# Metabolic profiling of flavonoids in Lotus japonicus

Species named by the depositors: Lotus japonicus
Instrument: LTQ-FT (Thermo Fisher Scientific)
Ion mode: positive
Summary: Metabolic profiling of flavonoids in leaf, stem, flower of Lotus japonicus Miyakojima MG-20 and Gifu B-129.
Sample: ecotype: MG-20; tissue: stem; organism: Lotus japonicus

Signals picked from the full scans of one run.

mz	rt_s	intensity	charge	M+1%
769.385	2905	2.0e4	1	32
824.248	2905	1.9e4	1	41
786.411	2905	7.9e3	1	45
864.179	2906	1.1e4	1	36
802.266	2906	1.1e4	1	31
377.041	2906	7.8e3	-	-
476.166	2907	1.9e4	-	-
309.998	2907	1.8e4	-	-
638.219	2907	1.3e4	-	-
609.230	2907	9.3e3	1	28
665.281	2908	7.8e3	-	-
631.276	2909	2.6e4	1	33
235.180	2911	2.7e4	-	-
308.000	2911	2.0e4	-	-
842.452	2911	1.1e4	1	44
959.520	2912	2.3e4	1	54
271.188	2915	3.1e4	1	19
1075.343	2915	1.5e4	1	60
1110.379	2915	9.8e3	1	52
1075.567	2915	9.1e3	1	49
561.839	2916	1.9e4	-	-
1123.633	2917	2.4e4	-	-
1245.588	2918	1.0e4	-	-
304.640	2918	9.8e3	-	-
708.286	2918	7.7e3	-	-
235.180	2921	2.2e4	-	-
405.208	2923	8.6e3	-	-
540.612	2924	1.4e4	-	-
647.271	2924	8.3e3	1	36
1177.563	2927	1.5e4	1	67
1102.660	2933	8.3e3	-	-
1126.686	2933	1.4e4	-	-
235.180	2935	2.7e4	-	-
433.113	2936	7.8e3	-	-
304.642	2936	7.6e3	-	-
1075.567	2937	2.3e4	1	58
249.206	2937	2.1e4	-	-
309.998	2937	2.0e4	-	-
235.180	2945	2.5e4	1	19
833.299	2945	1.3e4	1	45
793.306	2945	7.3e3	-	-
249.206	2946	1.9e4	-	-
1018.342	2946	1.1e4	1	56
631.276	2947	1.8e4	1	33
752.333	2947	1.8e4	1	28
1013.386	2947	1.5e4	1	50
1177.562	2947	1.2e4	1	56
304.641	2947	9.5e3	2	39
978.349	2948	1.3e4	1	66
309.998	2950	1.9e4	-	-
816.297	2950	1.5e4	1	43
786.287	2950	8.2e3	1	61
308.000	2951	1.9e4	-	-
561.831	2951	7.7e3	-	-
311.995	2951	7.6e3	-	-
649.287	2954	9.0e3	1	43
235.180	2959	2.5e4	-	-
249.206	2959	1.9e4	-	-
405.208	2959	7.7e3	2	27
309.998	2963	1.9e4	-	-
1119.724	2963	1.6e4	-	-
269.095	2964	1.2e4	2	32
549.212	2964	8.8e3	-	-
249.206	2965	2.1e4	-	-
1115.336	2965	1.9e4	1	76
1045.333	2965	1.0e4	-	-
537.673	2965	8.9e3	2	102
1070.493	2965	8.2e3	1	60
616.112	2965	8.1e3	-	-
471.347	2966	2.3e4	1	33
811.447	2966	2.2e4	1	47
647.379	2966	1.9e4	1	43
629.369	2966	1.5e4	1	40
269.096	2966	1.5e4	2	26
607.215	2966	1.3e4	1	45
543.137	2966	8.6e3	-	-
955.490	2966	8.1e3	1	70
635.415	2966	7.8e3	-	-
534.726	2966	7.7e3	2	61
655.274	2967	2.8e4	1	38
1058.350	2967	2.1e4	1	63
624.105	2967	1.6e4	1	28
453.336	2967	1.4e4	1	35
695.205	2967	1.0e4	1	45
567.222	2967	9.3e3	1	35
583.079	2968	2.1e4	1	27
1081.419	2968	1.9e4	1	63
665.390	2968	1.8e4	1	48
1063.305	2968	1.4e4	1	61
316.647	2968	1.2e4	2	34
774.293	2968	9.4e3	2	53
1493.658	2968	8.5e3	1	104
324.833	2968	8.3e3	-	-
260.583	2968	7.6e3	2	31
526.741	2969	2.2e4	2	41
324.499	2969	2.1e4	3	42
324.502	2969	2.1e4	3	44
324.505	2969	1.8e4	3	49
766.306	2969	1.5e4	2	79
1129.438	2969	1.1e4	1	85
